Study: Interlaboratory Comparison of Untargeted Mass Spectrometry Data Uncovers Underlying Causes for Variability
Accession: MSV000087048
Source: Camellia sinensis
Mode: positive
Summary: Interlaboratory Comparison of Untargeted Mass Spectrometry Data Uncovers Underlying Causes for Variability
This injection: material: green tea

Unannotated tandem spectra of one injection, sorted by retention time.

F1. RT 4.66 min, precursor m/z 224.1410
165.0546 100
93.0694 35
121.0646 23
101.9493 20
208.1691 9
119.0478 8
79.0553 7
166.0635 6
97.9707 5
60.0811 5
163.1489 4
180.1727 4
97.1026 4
122.0657 3
99.9702 3
121.0972 3

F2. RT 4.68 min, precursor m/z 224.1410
165.0550 100
93.0704 44
121.0661 36
180.1755 27
208.1678 25
101.9487 17
163.1474 14
79.0540 13
166.0562 13
121.1022 8
142.9777 7
81.0706 7
181.1604 6
141.9604 6
83.0842 6
209.1709 6
97.1014 5
137.9644 5
58.0644 5
107.0866 5
95.0865 5
97.9665 5

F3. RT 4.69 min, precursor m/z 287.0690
139.0400 100
163.0746 35
231.0639 28
123.0434 28
227.1891 27
177.0911 22
249.0448 20
271.0598 19
167.0838 16
250.2027 16
201.0123 15
125.0950 13
271.1380 12
69.0002 12
111.0470 12
112.0744 12
250.1569 11
262.7163 11
247.1505 11
243.1570 10
213.0251 10
147.0571 10

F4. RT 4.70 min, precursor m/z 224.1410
165.0561 100
93.0698 39
121.0657 25
101.9509 19
163.0725 11
166.0588 10
79.0536 7
97.9697 6
94.0735 5
138.9714 4
119.0483 3
142.9755 3
180.1740 3
141.9367 3

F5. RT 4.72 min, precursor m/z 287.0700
163.0722 100
139.0387 55
177.0923 27
210.0873 26
123.0443 24
249.0526 19
165.0561 17
163.0410 12
225.1119 11
207.0950 11
151.0442 10
162.0564 10
158.9995 9
81.0712 9
250.0549 9
253.1587 8
207.0714 7
259.0783 7
147.0418 7
185.1376 6
282.1149 6
149.0560 6

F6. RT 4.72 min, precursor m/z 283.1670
177.0888 100
207.0989 20
178.0915 10

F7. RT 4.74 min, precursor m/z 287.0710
139.0392 100
249.0462 63
163.0711 27
177.0902 22
123.0462 22
147.0739 20
135.0484 18
201.1607 17
147.0453 16
165.0694 15
167.0402 15
165.0564 14
163.0834 14
207.1024 14
252.1368 12
209.1029 11
112.9948 11
127.9591 11
175.1058 11
199.1478 10
95.9013 10
193.1311 10

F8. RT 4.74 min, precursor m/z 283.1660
177.0891 100
207.1010 21
178.0914 17
283.1636 4
253.1430 4
208.1005 3

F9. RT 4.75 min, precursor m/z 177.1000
98.9620 100
149.0232 28
137.9624 15
108.9586 12
96.9372 11
69.0452 9
121.1037 8
119.0527 8
123.0662 8
148.0626 8
131.0850 7
118.0924 7
56.9640 7
91.0512 6
135.1177 5
139.0028 5
109.1022 5
80.0501 5
164.0382 5
93.0173 5
134.1033 5
121.0676 5

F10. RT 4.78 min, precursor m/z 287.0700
139.0390 100
249.0485 62
147.0453 51
123.0454 46
184.1584 34
165.9159 26
205.0440 25
198.0634 24
162.0332 24
245.0501 22
273.2263 22
249.1499 22
105.0336 21
239.0257 16
165.0553 14
224.9581 14
249.8682 14
115.0556 14
140.0418 14
164.0464 14
269.2227 13
81.0649 13

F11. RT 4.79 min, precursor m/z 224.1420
165.0551 100
121.0653 36
93.0705 35
101.9506 25
166.0605 11
60.0802 8
97.9701 8
79.0555 7
141.9561 5
119.0521 3
182.9614 3
138.9709 3

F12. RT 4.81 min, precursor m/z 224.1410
165.0552 100
93.0711 34
121.0659 33
101.9504 23
79.0548 9
166.0597 8
97.9692 5
138.9721 5
60.0812 4
119.0499 4
122.0654 4
142.9777 3
91.0554 3
141.9584 3

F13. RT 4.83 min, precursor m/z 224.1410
165.0554 100
93.0699 31
101.9500 27
121.0652 26
166.0589 10
79.0538 9
97.9694 7
142.9795 5
137.9628 4
119.0504 4
91.0550 4
138.9708 3
122.0701 3
141.9574 3

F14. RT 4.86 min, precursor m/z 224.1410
165.0556 100
93.0701 39
121.0648 28
101.9500 26
97.9686 9
166.0578 8
122.0681 5
79.0556 4
141.9603 4
58.0653 3
119.0480 3
137.9656 3

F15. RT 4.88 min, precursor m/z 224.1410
165.0555 100
93.0705 37
121.0648 35
101.9509 20
97.9693 12
166.0610 11
79.0548 11
119.0524 8
138.9720 7
141.9587 6
58.0682 5
137.9633 4
182.9627 3
122.0678 3
142.9750 3

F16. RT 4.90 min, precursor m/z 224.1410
165.0545 100
93.0698 37
121.0649 29
101.9508 21
166.0586 8
79.0549 8
97.9689 8
119.0487 6
141.9586 5
91.0538 5
137.9637 3
99.9678 3

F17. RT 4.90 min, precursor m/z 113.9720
91.0569 100
59.0726 93
58.0669 90
58.0607 82
74.0171 46
77.0437 24
105.9616 23

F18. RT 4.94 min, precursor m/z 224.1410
165.0549 100
121.0660 31
93.0706 30
101.9500 25
166.0588 12
79.0547 8
141.9356 5
97.9706 4
94.0752 4
60.0811 3
122.0681 3

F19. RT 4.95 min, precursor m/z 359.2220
177.0906 100
207.0980 62
163.0733 48
269.1335 42
278.1522 36
164.1115 35
237.1076 28
246.0755 26
309.1072 21
193.0978 20
253.1480 20
123.0412 19
239.1173 19
83.0836 16
127.0412 16
121.1000 14
236.8500 14
191.1984 13
115.0796 12
303.1546 11
179.1424 11
250.0750 11

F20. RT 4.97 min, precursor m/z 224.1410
165.0546 100
93.0703 33
121.0655 27
101.9492 22
166.0587 15
119.0502 8
79.0551 7
97.9696 6
141.9582 5
122.0692 4
137.9648 3

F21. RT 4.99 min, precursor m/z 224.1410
165.0547 100
93.0700 33
121.0646 28
101.9510 21
166.0577 9
79.0556 5
182.9610 5
58.0658 4
142.9771 4
97.9678 4

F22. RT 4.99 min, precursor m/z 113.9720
58.0664 100
97.0434 49
72.9360 48
70.0669 41
105.0478 33
77.0387 32
95.0243 26
71.9520 16

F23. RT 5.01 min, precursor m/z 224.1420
165.0553 100
93.0706 35
101.9498 26
121.0658 25
79.0541 9
97.9688 8
166.0601 8
182.9653 6
91.0551 4
138.9718 3
141.9590 3
58.0642 3

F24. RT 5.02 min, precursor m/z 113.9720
59.0725 100
58.0643 81
77.0508 81
91.0548 59
77.0414 45
109.0746 27
82.0008 23
107.9478 19

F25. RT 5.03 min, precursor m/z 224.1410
165.0548 100
93.0706 37
121.0648 26
101.9506 16
166.0584 7
79.0546 6
97.9680 6
141.9585 5
58.0638 5
137.9635 4

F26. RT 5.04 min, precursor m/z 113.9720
93.0003 100
74.0952 92
98.9859 63
77.0405 58
83.9632 30
75.0232 23

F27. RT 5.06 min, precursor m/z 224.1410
165.0552 100
93.0699 40
121.0656 33
101.9497 26
166.0576 10
79.0555 9
97.9696 7
119.0491 6
94.0728 5
91.0551 5
58.0648 4
142.9765 4
100.9329 3

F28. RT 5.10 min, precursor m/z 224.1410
165.0551 100
93.0705 28
121.0659 20
101.9512 14
79.0547 8
166.0601 7
141.9340 4
141.9604 4
119.0496 3
97.9690 3

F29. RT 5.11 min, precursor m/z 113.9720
77.0417 100
58.0653 100
63.0224 48
104.0512 47
74.9425 22

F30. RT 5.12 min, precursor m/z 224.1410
165.0555 100
93.0713 28
121.0658 25
101.9502 20
79.0540 8
166.0577 8
119.0493 5
138.9731 5
97.9689 4

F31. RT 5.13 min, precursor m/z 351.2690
259.2072 100
241.1950 28
147.1163 22
161.1306 20
242.1988 15
175.1492 14
231.2121 12
135.1178 11
173.1354 11
105.0706 9
93.0694 7
121.1005 7
149.1352 7
133.1056 7
260.2040 6
107.0854 6
171.1230 6
137.0885 6
81.0689 6
333.2339 5
261.2057 5
185.1327 5

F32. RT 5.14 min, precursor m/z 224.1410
165.0560 100
93.0702 38
121.0651 30
101.9499 24
166.0576 9
79.0537 8
119.0525 6
58.0649 6
97.9684 5
122.0710 5
94.0750 4
141.9595 4
60.0804 4
182.9618 4
91.0566 3

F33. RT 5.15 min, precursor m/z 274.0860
259.0473 100
193.9322 24
260.0486 23
121.1018 9
195.9291 8
152.9042 7
130.9803 5
184.0952 5
83.0492 5
231.1778 4
205.1197 4
247.1277 4
235.1431 4
91.0510 4
257.1543 4
121.0556 4
197.1317 4
201.0623 4
203.0731 4
217.0913 4
235.0308 4
258.0976 3

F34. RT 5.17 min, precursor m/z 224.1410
165.0558 100
93.0706 25
121.0647 24
101.9506 16
166.0581 11
79.0551 6
97.9682 3
58.0639 3
60.0818 3
182.9627 3

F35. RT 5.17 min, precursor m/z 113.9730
77.0388 100
91.0594 32
74.0604 25
91.0525 19
71.9550 19
74.8898 15
59.0708 11

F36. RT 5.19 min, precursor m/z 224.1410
165.0557 100
187.1311 56
93.0706 34
121.0646 30
101.9504 20
166.0596 11
79.0537 7
186.1316 7
91.0526 5
97.9693 5
58.0661 5
182.1267 4
122.0672 4
119.0454 4
138.9734 4

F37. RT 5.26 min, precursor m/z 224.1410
165.0554 100
93.0704 38
121.0653 35
101.9506 23
186.0554 12
79.0537 9
210.0906 7
166.0555 7
174.0564 6
186.0928 6
97.9694 5
119.0505 5
137.9662 4
142.9799 4
166.0670 3
95.0852 3
141.9605 3
182.9641 3

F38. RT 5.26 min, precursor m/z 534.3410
516.3077 100
184.0737 63
517.3127 39
104.1077 35
498.2979 10
185.0777 8
518.3203 6
435.3238 4

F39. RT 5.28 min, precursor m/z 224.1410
165.0555 100
93.0708 33
121.0653 27
101.9507 22
166.0604 13
79.0545 8
91.0545 5
119.0491 5
142.9771 4
97.9700 3
60.0823 3

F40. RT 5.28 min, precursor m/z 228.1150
175.1487 100
95.0852 48
81.0712 46
109.1046 38
186.0553 35
67.0538 31
148.9087 27
189.9389 25
109.0966 24
186.0997 22
193.1606 22
85.0654 21
119.0647 20
155.1090 18
187.1321 18
71.0849 16
145.0562 16
171.1193 15
210.0923 15
174.1332 15
101.9622 14
212.0723 14

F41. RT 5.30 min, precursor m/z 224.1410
165.0554 100
121.0657 31
93.0701 27
101.9506 20
166.0581 8
97.9687 7
79.0544 7
119.0505 5
58.0652 5
138.9692 4
142.9764 4
137.9655 4
60.0814 3
95.0855 3

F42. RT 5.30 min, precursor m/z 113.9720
77.0392 100
59.0749 62
72.9351 25
83.9984 17
82.9992 14
58.0675 9
82.9353 8

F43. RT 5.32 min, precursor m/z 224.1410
165.0556 100
93.0700 31
121.0657 26
101.9491 21
166.0606 12
79.0553 9
97.9675 5
94.0749 4
95.0878 3
182.9614 3
119.0512 3
91.0550 3

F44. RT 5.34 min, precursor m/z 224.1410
165.0551 100
121.0648 28
93.0700 27
101.9501 23
166.0581 9
79.0549 6
91.0551 5
97.9674 4
141.9581 3
95.0856 3
122.0700 3

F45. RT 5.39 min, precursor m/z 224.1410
165.0553 100
121.0661 36
93.0702 35
101.9500 27
207.0339 12
79.0540 9
166.0581 7
141.9567 5
142.9738 4
208.0274 4
97.9692 3
58.0648 3
91.0530 3
209.0281 3

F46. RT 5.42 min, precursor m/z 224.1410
165.0554 100
121.0654 34
93.0705 33
101.9504 19
166.0583 13
207.0318 11
79.0541 10
58.0657 5
122.0678 5
142.9778 5
97.9701 4
119.0509 4
182.9595 4
208.0316 4

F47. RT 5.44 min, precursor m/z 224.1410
165.0558 100
93.0704 29
121.0648 27
101.9498 18
166.0597 11
79.0547 7
141.9343 5
97.9695 3
122.0704 3
91.0528 3
207.0305 3

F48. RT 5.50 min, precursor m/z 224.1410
165.0553 100
121.0657 26
93.0705 25
101.9501 21
119.0493 7
79.0543 6
166.0627 5
100.1130 5
97.9685 4
122.0665 4
58.0640 3
166.0525 3
60.0808 3
182.9623 3
91.0547 3

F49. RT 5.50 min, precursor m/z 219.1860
203.1432 100
136.9316 26
178.1237 24
204.1466 16
119.0501 14
163.0408 11
143.0729 7
133.0979 5
92.0510 5
118.9201 5
161.0958 4
161.1398 3

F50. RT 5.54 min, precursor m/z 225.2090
100.1124 100
143.1185 31
83.0854 10
165.0561 10
101.1162 7
93.0701 5
121.0647 4
144.1205 3
101.9501 3

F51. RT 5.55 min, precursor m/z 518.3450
184.0733 100
104.1068 43
500.3072 18
279.1962 5
204.1844 5
177.1514 5
185.0748 5
258.1025 5
380.1648 4
516.2430 4
436.1586 4
501.3086 4
269.1787 4
319.1583 4
495.0814 4
471.3299 3
389.3329 3
445.1256 3
381.1046 3
227.0314 3
277.1300 3
145.0993 3

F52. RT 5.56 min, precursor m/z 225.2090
100.1125 100
165.0549 48
143.1181 38
83.0856 16
121.0656 12
101.9495 11
93.0700 11
101.1160 6
166.0585 4
61.0398 3

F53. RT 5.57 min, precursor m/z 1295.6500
435.3295 100
453.3343 82
513.3571 64
601.3917 51
495.3475 47
583.3746 36
436.3326 34
417.3138 34
279.1085 33
339.0895 24
496.3515 20
454.3413 19
514.3614 19
245.1531 18
619.3893 17
163.0591 16
263.1642 16
584.3871 16
405.3187 16
602.3962 15
471.3442 15
309.1194 14

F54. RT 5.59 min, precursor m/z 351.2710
259.2063 100
241.1958 34
161.1318 28
147.1168 25
260.2061 24
135.1162 23
149.1345 16
175.1460 14
185.1339 11
119.0875 9
231.2147 9
171.1187 8
105.0700 8
145.0992 8
133.1034 8
163.1445 7
121.1031 7
173.1342 7
157.1021 7
95.0837 6
333.2421 6
199.1448 6

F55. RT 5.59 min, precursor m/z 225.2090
165.0553 100
100.1125 74
101.9501 52
121.0664 34
93.0707 33
143.1199 17
166.0586 17
83.0854 12
122.0663 7
79.0556 7
60.0813 6
91.0554 5
142.9792 4
101.1125 4
99.9699 4
178.1470 4

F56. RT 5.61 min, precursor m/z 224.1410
165.0547 100
121.0652 32
93.0704 31
100.1122 29
101.9507 25
143.1197 10
79.0535 8
166.0583 6
119.0508 5
97.9691 4
182.9637 4
94.0719 4
58.0642 3

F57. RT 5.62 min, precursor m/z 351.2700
259.2050 100
241.1960 29
161.1326 23
147.1158 22
260.2094 19
135.1168 19
133.1023 15
175.1487 14
149.1333 13
107.0851 10
171.1185 10
121.1026 9
81.0708 8
145.1011 8
185.1335 8
119.0860 8
159.1184 7
163.1501 7
93.0695 6
231.2155 6
162.1369 5
148.1215 5

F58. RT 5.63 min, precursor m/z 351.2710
259.2055 100
241.1942 27
147.1178 22
161.1321 20
260.2097 17
133.1027 14
175.1490 13
149.1333 11
121.1031 11
135.1163 11
185.1329 9
231.2113 9
159.1180 8
145.1016 8
107.0863 8
119.0861 8
163.1493 6
242.1989 5
171.1183 5
199.1479 5
173.1325 5
105.0705 5

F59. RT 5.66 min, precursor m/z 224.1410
165.0549 100
93.0707 32
121.0661 31
101.9498 19
100.1127 17
166.0586 10
79.0553 8
143.1177 5
119.0503 4
91.0555 4
60.0798 3

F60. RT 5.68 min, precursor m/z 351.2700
259.2050 100
103.0731 48
143.0859 29
351.2670 28
197.1308 26
265.1921 24
232.2155 23
326.1242 23
260.2016 23
302.0353 22
321.1106 21
241.1893 20
135.1110 20
136.1233 19
192.1574 19
334.2411 19
161.1314 18
254.8731 18
291.2075 18
145.0971 17
230.1629 17
309.2047 17

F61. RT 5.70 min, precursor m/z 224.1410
165.0550 100
121.0648 35
93.0700 32
101.9510 22
100.1113 11
166.0593 10
79.0552 6
142.9760 5
60.0810 5
94.0739 5
143.1207 4
122.0706 4
182.9652 4
119.0496 3

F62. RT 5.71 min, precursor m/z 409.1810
289.1109 100
267.0961 75
230.9747 70
170.0451 56
292.1431 49
161.1326 49
110.1061 47
121.1037 46
331.1331 42
141.0914 42
179.0733 42
390.1677 41
151.0779 40
97.1014 39
139.0154 38
345.2520 38
182.0907 37
301.1448 37
224.1628 36
264.9905 35
196.0883 34
286.0924 34

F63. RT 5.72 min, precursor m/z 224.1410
165.0547 100
121.0649 35
93.0710 33
101.9502 23
100.1132 14
166.0580 11
79.0526 9
60.0811 4
119.0489 4
91.0543 4
182.9655 4
142.9775 4
